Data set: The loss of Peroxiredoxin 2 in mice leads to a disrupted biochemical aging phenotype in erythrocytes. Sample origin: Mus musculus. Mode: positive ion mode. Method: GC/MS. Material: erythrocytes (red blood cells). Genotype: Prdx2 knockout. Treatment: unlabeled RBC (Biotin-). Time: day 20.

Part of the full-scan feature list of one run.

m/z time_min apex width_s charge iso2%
192.0 6.42 7.2e4 3 - -
168.2 6.42 6.8e4 1 - -
316.0 6.42 2.3e5 1 1 -
266.1 6.42 1.2e5 2 - -
267.1 6.42 1.0e5 2 - -
100.1 6.42 1.3e5 3 - -
216.2 6.44 1.7e5 2 - -
66.0 6.44 1.3e5 2 - -
217.2 6.44 7.1e4 1 - -
59.1 6.44 1.1e5 2 - -
299.4 6.45 6.4e4 3 - -
223.2 6.45 1.1e5 1 - -
167.0 6.45 7.1e4 2 - -
69.0 6.46 2.9e5 2 - -
84.2 6.46 1.9e5 1 - -
96.1 6.46 1.5e5 2 - -
209.2 6.46 1.4e5 2 1 -
111.1 6.46 1.3e5 1 - -
82.1 6.46 1.2e5 1 - -
110.1 6.46 8.9e4 1 - -
99.1 6.46 8.4e4 1 - -
170.1 6.46 8.2e4 2 - -
67.0 6.46 8.0e4 2 - -
83.1 6.46 8.0e4 1 - -
66.2 6.46 7.1e4 1 - -
68.1 6.46 2.3e5 1 - -
341.1 6.46 2.0e5 2 - -
208.1 6.46 1.8e5 1 - -
54.1 6.46 1.6e5 1 - -
70.1 6.46 1.5e5 2 - -
58.2 6.46 1.4e5 1 - -
57.2 6.46 1.0e5 2 - -
97.5 6.46 9.6e4 2 - -
325.2 6.46 8.3e4 2 - -
109.2 6.46 7.3e4 1 - -
221.1 6.46 7.2e4 2 - -
55.1 6.47 1.1e5 2 - -
342.0 6.47 9.7e4 1 - -
195.3 6.47 8.5e4 1 - -
193.1 6.47 6.8e4 5 - -
429.1 6.47 7.9e4 2 - -
248.2 6.50 2.3e5 2 - -
133.0 6.50 1.4e5 1 - -
100.0 6.50 1.1e5 1 - -
172.5 6.50 1.1e5 2 - -
130.9 6.50 7.2e4 3 - -
276.1 6.50 6.8e4 1 - -
173.1 6.50 6.8e4 2 - -
86.1 6.50 2.4e5 2 - -
249.2 6.50 1.1e5 1 - -
59.1 6.50 1.0e5 2 - -
131.1 6.50 8.2e4 2 - -
205.8 6.52 6.9e4 1 - -
267.2 6.54 2.5e5 1 1 13
281.1 6.54 1.7e5 1 - -
124.9 6.54 1.6e5 2 - -
96.1 6.54 1.3e5 2 - -
140.2 6.54 1.3e5 1 - -
98.1 6.54 1.2e5 1 - -
70.2 6.54 9.3e4 2 - -
111.1 6.54 9.2e4 1 - -
188.3 6.54 7.4e4 2 - -
117.1 6.54 7.3e4 1 - -
68.0 6.54 6.3e4 2 - -
125.2 6.54 2.2e5 1 1 -
213.1 6.54 2.0e5 1 - -
56.1 6.54 2.0e5 1 - -
69.1 6.54 1.8e5 2 - -
97.2 6.54 1.7e5 1 - -
253.2 6.54 1.2e5 1 - -
68.3 6.54 1.2e5 1 - -
70.0 6.54 1.2e5 2 - -
84.1 6.54 9.9e4 1 - -
177.1 6.54 9.4e4 2 - -
54.2 6.54 9.3e4 1 - -
57.1 6.54 6.8e4 1 - -
76.1 6.55 9.2e4 5 - -
146.2 6.56 1.2e5 3 - -
206.5 6.57 8.8e4 1 - -
131.1 6.59 7.0e4 6 - -
281.2 6.59 1.4e5 2 1 -
120.0 6.59 6.9e4 5 - -
205.2 6.59 8.6e4 2 - -
190.8 6.60 8.1e4 2 - -
466.2 6.64 6.5e4 1 - -
97.0 6.64 6.2e4 1 - -
281.1 6.65 2.1e5 1 1 -
191.1 6.65 7.5e4 3 - -
221.1 6.66 6.9e4 1 - -
148.2 6.67 1.3e5 2 - -
292.3 6.67 8.3e4 1 - -
206.3 6.68 8.7e4 2 - -
95.9 6.70 7.9e4 1 - -
110.1 6.72 7.3e4 1 - -
267.0 6.72 6.9e4 2 - -
299.8 6.75 8.4e4 1 - -
191.1 6.76 1.9e5 2 - -
281.2 6.76 1.9e5 2 - -
225.1 6.76 1.5e5 1 1 -
210.9 6.76 1.5e5 2 - -
151.2 6.76 1.4e5 1 - -
149.2 6.76 1.0e5 2 - -
411.1 6.76 9.2e4 1 - -
70.2 6.76 7.6e4 2 - -
206.3 6.76 2.0e5 3 - -
205.4 6.76 1.6e5 2 - -
410.2 6.76 1.6e5 2 - -
168.1 6.76 1.4e5 2 - -
221.1 6.76 1.4e5 1 - -
297.1 6.76 1.0e5 1 - -
146.2 6.76 1.0e5 1 - -
192.2 6.76 9.4e4 2 - -
186.2 6.76 8.6e4 1 - -
283.1 6.76 8.0e4 2 - -
282.1 6.76 6.9e4 5 - -
145.3 6.76 6.6e4 2 - -
117.2 6.77 7.2e4 3 - -
68.5 6.77 7.5e4 1 - -
193.1 6.77 7.1e4 3 - -
100.0 6.77 6.4e4 3 - -
77.1 6.78 2.2e5 5 - -
299.1 6.78 2.1e5 2 - -
279.0 6.78 1.3e5 1 - -
265.0 6.78 9.1e4 1 - -
300.2 6.78 8.9e4 2 - -
280.2 6.78 7.5e4 2 - -
322.4 6.78 7.1e4 2 - -
72.0 6.78 2.3e5 3 - -
144.1 6.79 1.1e5 1 - -
70.1 6.79 1.0e5 4 - -
209.2 6.79 9.4e4 2 - -
71.7 6.79 7.2e4 3 - -
156.1 6.81 6.5e4 1 - -
86.2 6.82 2.7e5 1 1 -
120.1 6.82 7.6e4 2 - -
245.2 6.85 8.1e4 1 1 -
133.1 6.85 9.7e4 2 - -
221.1 6.87 1.0e5 2 - -
77.3 6.89 8.3e4 1 - -
146.6 6.89 1.7e5 2 - -
280.9 6.90 9.3e4 3 - -
202.9 6.91 2.4e5 2 - -
216.3 6.91 2.3e5 1 - -
202.2 6.91 2.7e5 2 - -
116.1 6.91 2.7e5 1 - -
71.9 6.91 2.4e5 2 - -
189.2 6.91 2.1e5 1 - -
131.2 6.91 1.9e5 1 - -
117.1 6.91 1.8e5 1 - -
114.2 6.91 1.7e5 2 - -
132.2 6.91 1.6e5 2 - -
101.1 6.91 1.2e5 1 - -
279.2 6.91 1.2e5 1 - -
115.1 6.91 1.2e5 1 - -
130.2 6.91 1.1e5 1 - -
190.2 6.91 8.8e4 1 - -
222.2 6.91 7.5e4 1 - -
96.2 6.91 7.2e4 2 - -
88.1 6.91 6.6e4 1 - -
59.1 6.92 2.8e5 2 - -
278.3 6.92 1.9e5 2 - -
103.1 6.92 1.8e5 1 1 21
86.1 6.92 1.8e5 1 - -
58.1 6.92 1.4e5 2 - -
71.2 6.92 1.3e5 2 - -
174.1 6.92 1.2e5 1 - -
70.1 6.92 1.2e5 2 - -
85.1 6.92 9.1e4 2 - -
213.0 6.92 9.1e4 1 - -
61.1 6.92 9.0e4 1 - -
187.2 6.92 8.8e4 1 - -
169.1 6.92 8.0e4 1 - -
129.2 6.92 7.4e4 1 - -
111.9 6.92 7.3e4 1 - -
84.0 6.92 7.0e4 2 - -
57.0 6.92 6.9e4 2 - -
55.1 6.92 6.8e4 1 - -
159.4 6.92 6.4e4 2 - -
182.2 6.92 1.7e5 1 - -
239.3 6.92 1.5e5 1 - -
98.2 6.92 1.2e5 1 - -
158.2 6.92 1.1e5 1 - -
99.2 6.92 9.8e4 2 - -
167.1 6.92 7.9e4 1 - -
172.2 6.92 7.2e4 1 - -
226.2 6.92 7.1e4 1 - -
199.3 6.92 6.8e4 1 - -
181.0 6.92 6.8e4 1 - -
75.9 6.94 1.1e5 1 - -
209.1 6.94 9.4e4 2 - -
215.2 6.94 1.2e5 2 - -
117.0 6.94 9.1e4 2 - -
192.1 6.96 7.3e4 1 - -
221.1 6.96 1.0e5 1 - -
191.1 6.96 7.6e4 7 - -
133.1 6.98 8.1e4 1 - -
66.0 6.98 7.7e4 1 - -
96.1 6.98 7.5e4 2 - -
76.8 7.00 1.1e5 3 - -
86.1 7.01 6.7e4 1 - -
